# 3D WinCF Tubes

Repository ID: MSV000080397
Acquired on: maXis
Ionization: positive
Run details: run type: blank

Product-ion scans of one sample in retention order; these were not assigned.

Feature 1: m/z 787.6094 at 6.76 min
98.9841	7
117.0894	6
122.1024	5
124.8570	5
124.9970	8
132.0115	5
135.0021	5
146.9786	5
175.1101	5
176.0584	4
184.0729	100
185.0724	6
216.9171	4
240.0220	4
247.2577	4
404.0223	4
421.3372	4
462.1966	4
463.8349	4
577.5270	6
585.8058	4
601.5078	5
603.5327	4
605.5459	11
607.5585	4
632.4794	4
649.5184	5
652.2283	4
669.1147	5
690.7600	4
691.9883	6
725.4954	5
763.4209	5
782.5430	4
784.5997	4
785.5803	6

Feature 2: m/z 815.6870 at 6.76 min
60.9726	9
84.0851	10
104.1019	8
124.9997	8
184.0731	100
185.0751	20
207.9980	12
268.2695	11
278.9058	10
289.0927	8
313.2713	9
326.9957	12
332.0297	8
343.1362	10
367.0200	10
391.2823	10
414.9676	9
418.0508	10
455.0067	9
472.9770	8
478.3443	10
488.9366	10
529.2964	10
533.1817	14
538.2381	10
551.5040	15
554.2289	8
580.7840	11
581.8864	9
591.0859	9
629.5532	10
674.6383	9
675.6323	9
725.5543	9
783.5665	8
812.5193	14

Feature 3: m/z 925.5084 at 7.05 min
156.0409	9
291.0090	9
308.2882	8
315.2448	12
319.9351	11
336.2594	10
338.2792	14
339.2940	25
421.2476	8
513.1992	11
522.3406	11
530.6099	10
544.9322	10
553.2374	10
577.5740	14
582.4525	9
599.4897	12
616.5978	9
643.5106	16
655.2271	8
667.5988	9
689.8409	8
780.5425	9
782.5796	9
783.5622	11
793.9675	10
810.5923	12
840.5273	13
843.3247	9
868.5585	12
869.4492	13
885.2170	12
922.0109	100
923.0153	55
923.6568	11
925.5086	9

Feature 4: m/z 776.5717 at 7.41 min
93.0665	12
105.9987	11
109.0640	14
140.0606	10
146.9783	10
153.9247	11
164.1466	13
184.0724	100
185.0722	35
186.0829	10
186.1778	10
264.2599	13
301.2741	9
321.1304	9
324.0867	11
357.1133	12
363.1945	12
366.9775	10
398.7607	12
399.2451	14
438.9940	9
458.9068	11
491.3167	9
493.3589	10
562.9290	10
578.5146	13
588.5167	16
597.4861	11
601.5165	11
601.6238	9
612.4279	11
635.5316	11
637.5427	9
731.5626	9
758.5688	15
774.4717	11

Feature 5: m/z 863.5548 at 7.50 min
109.0994	11
113.0929	11
181.1564	12
184.0703	27
204.0816	12
263.2336	12
264.2634	15
283.0241	19
284.0316	13
290.0533	14
297.1962	12
300.2574	11
352.2058	15
552.2650	13
577.5069	13
601.5076	14
603.5332	100
603.5973	19
604.5374	13
605.5563	24
606.5541	41
659.6254	12
662.5944	12
673.4924	12
675.6245	19
676.6508	18
737.4520	12
741.7931	13
754.0139	12
782.5551	11
799.5951	17
808.5824	11
809.5795	14
823.9939	11
860.5234	18
861.7056	15

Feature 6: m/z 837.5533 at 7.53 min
173.0172	14
178.1297	13
181.9198	16
184.0724	100
263.2497	13
264.2796	12
283.0140	11
316.0393	14
366.0418	12
394.0514	15
454.2182	13
465.2315	13
467.2660	14
537.2838	12
575.5104	18
576.5107	15
577.5163	34
578.5172	25
579.5261	46
599.4957	22
647.6013	13
697.4739	15
721.4531	17
756.5487	13
764.4701	11
769.5350	12
776.5962	12
778.5905	15
778.6440	12
781.5477	12
782.5611	14
783.5491	15
793.0375	11
799.3590	14
835.5032	14
835.6564	12

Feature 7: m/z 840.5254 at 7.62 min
95.0873	11
104.1040	13
140.0620	14
147.1304	12
149.1240	12
184.0739	100
186.0751	11
203.1821	11
216.1040	14
262.0803	13
269.9620	10
317.2208	13
484.9886	10
573.4763	12
577.5201	51
578.5239	35
579.5405	27
580.5369	20
581.6370	11
615.5616	10
654.6368	13
659.6123	11
699.6019	10
722.4841	10
725.5464	11
748.4894	10
756.6091	10
780.4647	10
782.4973	11
782.5616	14
783.5815	27
823.6689	13
836.0207	12
836.5840	10
838.5546	11
838.6401	11

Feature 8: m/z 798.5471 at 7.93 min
98.9799	11
119.0875	10
121.0938	9
133.1512	11
146.9933	9
148.0503	8
184.0730	100
185.0742	8
195.0003	17
204.0895	8
254.0614	10
259.2043	8
320.3044	9
339.2801	12
375.0487	8
397.3725	8
451.3116	9
453.3918	8
478.3410	10
527.0798	9
534.9586	8
537.5203	10
574.4861	8
577.6685	8
588.2803	8
613.4465	10
613.4874	14
614.4747	12
661.5966	8
724.6752	10
737.4734	21
739.4772	11
740.4715	9
782.5591	8
796.5436	16
798.5508	14

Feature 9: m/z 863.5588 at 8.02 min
86.0892	16
111.1185	12
146.9784	12
166.7984	16
183.2035	13
184.0708	27
186.0721	12
204.0851	14
280.2483	13
283.0228	26
319.2559	16
341.3118	12
366.2506	13
371.0865	12
425.2876	13
515.9582	15
601.5156	16
603.5356	100
604.5387	28
605.5563	45
606.5402	17
659.6034	20
675.6229	37
685.6279	12
690.4719	13
757.5750	25
760.5721	12
767.5173	13
783.5544	14
785.4141	12
794.5770	14
857.5085	12
859.4989	14
860.5209	20
861.6231	17
863.5515	12

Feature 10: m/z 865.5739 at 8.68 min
109.0968	14
121.1027	12
124.9991	19
125.1303	16
155.1753	11
184.0730	48
230.1200	14
250.2611	13
263.2352	12
283.0174	29
286.0015	12
286.0284	11
311.2548	15
317.2454	12
319.2987	15
339.2859	12
341.3047	14
342.3117	14
381.9951	16
479.4228	17
591.5738	13
592.5423	13
603.5365	100
604.5336	88
605.5492	16
660.6092	14
723.4669	14
724.4995	13
762.6462	11
764.6072	12
782.5636	21
798.5440	12
808.5865	12
850.4394	12
862.6392	12
863.6520	13

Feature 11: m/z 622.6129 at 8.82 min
88.0368	12
130.1630	9
152.0509	11
155.1080	5
177.1569	9
184.0706	30
207.0706	5
235.1008	7
240.2555	6
242.1882	11
252.2697	9
257.1248	9
264.2671	100
265.2738	9
266.2716	8
279.0378	9
282.2848	7
289.1765	8
292.3186	6
337.1923	6
352.2311	12
352.7238	13
355.3832	6
405.1288	8
445.2548	14
505.3607	6
539.9814	7
587.6099	5
604.6011	9
619.5514	7

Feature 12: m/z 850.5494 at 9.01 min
124.9989	13
129.0857	15
134.0034	12
146.9854	12
161.1171	15
184.0735	100
185.0761	24
204.0855	21
206.1420	12
232.0642	12
284.0444	12
311.1526	14
407.0917	14
454.3697	14
577.5261	22
591.5643	14
593.4114	12
599.4973	17
606.5677	12
638.6569	13
645.4669	14
691.5892	13
724.4951	13
734.5582	15
749.4504	12
760.5809	20
761.5942	14
763.5069	12
779.9741	14
782.5709	38
783.5754	18
790.5648	12
794.5424	14
794.5942	20
808.0019	18
808.9797	12

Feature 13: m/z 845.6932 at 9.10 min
88.1172	6
145.9680	7
177.1071	6
183.7961	6
184.0737	100
184.1077	5
184.1124	7
185.0773	16
226.0402	5
241.0912	5
246.0993	5
264.2624	6
283.0197	5
318.7130	6
354.0923	6
456.4706	5
478.3398	5
537.2469	5
577.5135	8
589.5209	5
603.5393	10
641.7112	6
658.5894	6
661.6191	11
723.5010	6
724.4943	5
759.5534	5
760.5762	14
761.5818	5
782.5668	6
783.5513	9
784.5793	8
786.5795	6
787.5889	5
788.6213	5
843.6886	5

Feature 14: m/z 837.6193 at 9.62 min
98.9760	7
105.1092	7
115.1122	7
117.0871	7
132.0090	7
146.9824	18
175.1914	8
177.9093	7
184.0725	100
185.0749	10
186.0733	13
203.1336	8
204.1151	7
244.0979	7
245.1052	8
262.0445	7
339.2838	9
549.5535	7
564.4203	7
575.3632	8
577.5157	14
582.7345	7
598.4956	7
651.5262	8
652.5366	8
654.5358	9
655.5629	13
657.5938	11
776.5709	19
777.5742	9
780.5531	9
781.5455	12
782.5658	7
834.5958	12
835.5972	19
835.6975	7

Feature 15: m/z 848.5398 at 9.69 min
105.1084	6
115.1103	5
133.0826	8
146.9824	15
163.9509	6
184.0733	100
185.0788	15
186.0841	7
195.0007	7
223.0794	6
279.0786	6
283.9883	5
296.2924	6
384.3302	6
497.4481	6
575.5092	6
583.3549	5
597.4975	11
604.5736	6
639.5332	5
661.6088	5
666.6050	6
668.5958	5
672.8740	6
721.4741	8
722.4697	10
748.5985	5
769.6128	5
780.5410	27
781.5510	17
782.5740	8
788.6176	6
808.0036	10
814.5552	8
844.6886	5
846.1849	5

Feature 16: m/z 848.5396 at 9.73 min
87.1124	9
124.9992	8
131.0676	9
139.1095	9
146.9842	9
181.0842	9
183.2252	7
184.0741	100
185.0821	8
203.1254	8
235.1471	7
239.1419	9
273.1098	9
282.2822	11
284.0015	9
286.0049	7
292.2581	11
299.0668	9
397.3572	8
535.4147	8
547.4022	9
550.4167	7
661.6154	8
662.6042	8
775.1257	7
780.5462	21
781.5519	16
782.5602	9
784.5721	7
786.6028	9
787.5965	9
790.5876	8
827.6328	9
831.6752	10
845.6513	18
845.6920	9

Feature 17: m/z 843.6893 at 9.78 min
98.9761	7
119.0876	7
137.1330	9
146.9843	11
155.1753	7
179.1233	7
184.0741	100
185.0732	9
186.1210	10
194.2323	7
218.0310	7
265.1042	7
266.2577	7
303.2720	9
478.3310	8
551.5177	7
568.1959	7
579.5380	12
599.5315	7
603.5149	7
623.5123	7
659.5870	8
661.5865	8
702.6122	7
710.2733	7
719.9479	8
767.5233	7
780.5601	13
782.5447	12
787.6125	7
788.5039	7
788.6129	7
802.5374	7
825.7121	10
841.6559	10
843.6796	8

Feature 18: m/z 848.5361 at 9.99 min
45.9961	7
56.9987	5
146.9811	7
184.0730	100
226.0460	6
268.0055	6
283.0238	6
283.9944	6
297.0931	7
313.1653	6
322.0930	6
352.2838	7
401.3770	7
463.3335	6
523.4625	6
551.4915	8
578.5242	7
598.4761	10
627.5389	6
637.1163	6
661.6142	10
666.5956	6
685.4403	7
734.5659	7
760.6103	7
780.5477	24
781.5637	13
782.5684	18
782.6215	11
783.5706	9
784.5858	8
790.6370	6
790.7289	6
793.5742	6
808.0140	9
844.6436	6

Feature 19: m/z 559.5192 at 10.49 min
165.1624	4
184.0742	4
205.1566	3
310.3199	4
326.1129	5
342.6914	2
351.7777	5
397.1599	4
399.3735	3
416.1556	3
473.4449	2
486.4922	4
492.0060	2
501.3046	4
501.4693	2
515.3187	4
545.1280	4
553.1729	2
556.5800	11
557.2526	3
557.4001	4
557.4919	4
557.5878	5
559.5182	100

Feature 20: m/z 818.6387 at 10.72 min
120.9693	16
125.0035	15
146.9881	14
155.0836	16
163.1473	12
164.0052	14
179.1366	13
184.0743	100
185.0764	14
186.0749	13
191.1610	12
211.1009	13
219.1389	13
244.1788	12
250.2642	13
252.2714	13
264.2698	13
282.2708	16
289.1600	14
339.2914	17
499.4445	13
532.4929	15
547.3999	13
619.4733	13
634.6052	15
646.4833	13
674.6118	12
756.5601	13
757.5400	18
760.5757	37
761.5781	14
763.5190	12
782.5769	14
782.7257	13
815.6385	13
816.6443	12

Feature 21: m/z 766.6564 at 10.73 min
106.8642	7
120.9642	10
130.0453	8
147.1158	7
148.0674	8
164.0050	20
171.1136	7
184.0736	100
185.0763	34
186.0770	27
195.0956	8
204.1846	7
265.2543	9
342.3125	10
467.3720	55
468.3726	13
493.3914	44
494.3882	9
573.4726	9
577.5202	20
578.5272	7
603.5344	10
604.5261	7
625.5164	15
626.5174	19
627.5337	20
628.5374	16
643.5200	8
709.5104	7
717.5123	7
723.4936	16
724.5241	6
725.5073	12
762.5876	17
763.5778	8
764.5218	8

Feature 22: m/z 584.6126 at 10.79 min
133.0829	23
138.0662	15
150.0678	20
173.1510	24
176.0615	18
178.1090	20
226.9563	34
243.2145	10
255.2489	17
279.2850	16
281.2952	17
282.2842	12
283.2831	16
299.3221	14
300.3100	17
302.2422	18
303.1379	12
325.3130	18
329.3627	8
351.0960	12
383.8284	12
411.3563	19
498.7934	9
513.5832	14
517.4059	10
525.2444	17
536.5344	13
537.5556	15
538.6085	11
545.3697	13
581.5905	16
582.5975	41
582.6697	12
584.6093	100

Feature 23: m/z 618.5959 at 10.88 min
101.0794	16
189.0666	8
227.1948	11
264.2658	34
265.2494	9
336.3205	12
338.3578	11
339.3018	7
350.3087	14
360.3206	10
362.3047	22
363.3040	13
379.3763	11
380.3112	35
381.3186	9
469.3384	10
571.4689	7
573.3332	9
573.3665	12
599.5284	10
601.5500	9
613.0325	7
615.3972	8
615.4965	10
615.5760	24
615.6390	11
616.5502	8
616.5851	25
618.5974	100

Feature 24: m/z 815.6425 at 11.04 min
54.9566	13
72.9706	13
95.0815	17
146.9846	11
149.1945	15
180.0452	17
184.0734	100
185.0716	11
195.1367	13
212.0582	16
238.2453	14
240.1206	13
255.1531	14
264.0116	12
264.2701	37
267.2709	14
487.3118	11
511.4040	13
576.5379	10
604.5295	13
605.6003	11
645.5242	11
673.6063	14
674.5372	13
699.4654	11
753.6813	12
756.5514	21
758.5461	11
759.5733	12
761.5841	13
804.8768	12
811.5984	23
812.3552	11
812.5292	19
813.6255	31
815.6309	22

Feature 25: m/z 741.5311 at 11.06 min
81.0684	12
86.0913	14
97.0985	13
133.0805	12
163.1458	17
164.0089	56
184.0732	53
221.1391	12
239.2446	15
241.2496	12
247.2674	14
263.2411	13
308.2974	14
313.2331	12
324.2989	12
337.2803	13
462.3341	12
576.4969	30
577.5297	37
578.5146	11
578.7411	11
598.4887	12
599.4907	16
600.4971	17
603.2845	13
603.5339	100
603.6996	13
604.5454	32
618.5994	12
647.5974	12
683.4973	29
697.4805	13
738.4897	12
738.6349	12
739.6635	22
741.5251	14

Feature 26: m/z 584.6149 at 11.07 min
155.1385	29
193.7870	11
256.2309	23
281.2928	15
282.2712	26
296.2482	18
300.3407	17
311.2940	13
311.3221	17
314.2718	14
443.2664	14
459.3256	17
482.9297	18
486.1765	22
500.5081	11
526.8031	13
543.4907	28
546.1354	18
546.9719	13
581.5947	14
582.4484	59
582.4819	14
582.5251	15
582.5971	100
582.6931	26
582.8179	31
584.6089	92

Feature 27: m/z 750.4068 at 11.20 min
124.1206	8
137.1284	9
145.0855	9
183.1445	7
184.0723	30
185.0746	8
186.0723	8
199.1446	8
245.2300	9
247.2388	9
265.2564	9
279.2344	8
280.3284	7
283.2616	8
403.2234	9
479.3812	14
493.4037	8
541.5219	9
585.0312	8
591.5140	12
605.5469	17
607.5447	9
613.5531	8
633.6077	8
686.6021	8
688.5516	8
691.6221	8
694.5127	13
707.4869	11
709.3755	100
710.3874	62
711.3832	58
712.3876	13
713.3779	10
748.4728	7
750.4157	9

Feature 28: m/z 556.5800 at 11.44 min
131.1014	61
133.0800	49
147.0120	58
177.1081	42
191.1992	52
223.0669	57
270.2914	57
279.2837	45
282.2749	36
287.1653	37
301.0255	34
312.2932	47
351.2657	53
372.1591	44
390.8765	39
456.3593	35
469.3730	41
535.5608	28
540.5591	27
541.4792	51
553.5447	100
554.3681	39
554.5680	89
556.5756	98

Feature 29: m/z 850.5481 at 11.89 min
131.0326	8
143.0660	9
146.9766	19
159.9025	10
164.0058	7
201.1683	9
254.9894	8
258.1128	11
263.2255	8
283.9964	8
439.1626	8
478.3238	8
552.4906	10
560.4435	7
561.7336	9
571.3812	8
577.5140	11
578.5118	9
588.3677	12
600.4902	9
652.2495	8
666.4752	7
684.6721	9
721.4888	8
723.4847	24
724.4937	43
766.4619	8
780.5580	17
781.5429	9
782.5654	100
783.5695	25
784.5764	20
788.5245	9
789.6161	9
848.6640	14
850.5576	14

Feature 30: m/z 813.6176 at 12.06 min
135.1707	18
138.0938	13
146.9817	35
148.9153	13
168.1028	12
184.0722	100
185.0742	25
185.9855	15
207.9971	22
237.1234	15
272.0268	12
391.8604	15
401.9909	13
464.2158	12
528.3362	12
534.3940	11
573.5011	11
575.4938	13
583.6137	12
604.5389	12
628.5209	18
669.6237	12
698.4769	17
712.6276	11
721.8108	12
750.5222	15
756.5524	16
758.5712	14
760.4631	12
786.5795	11
809.5921	12
810.6072	28
811.6077	14
811.7444	12
812.0488	21
813.6247	62
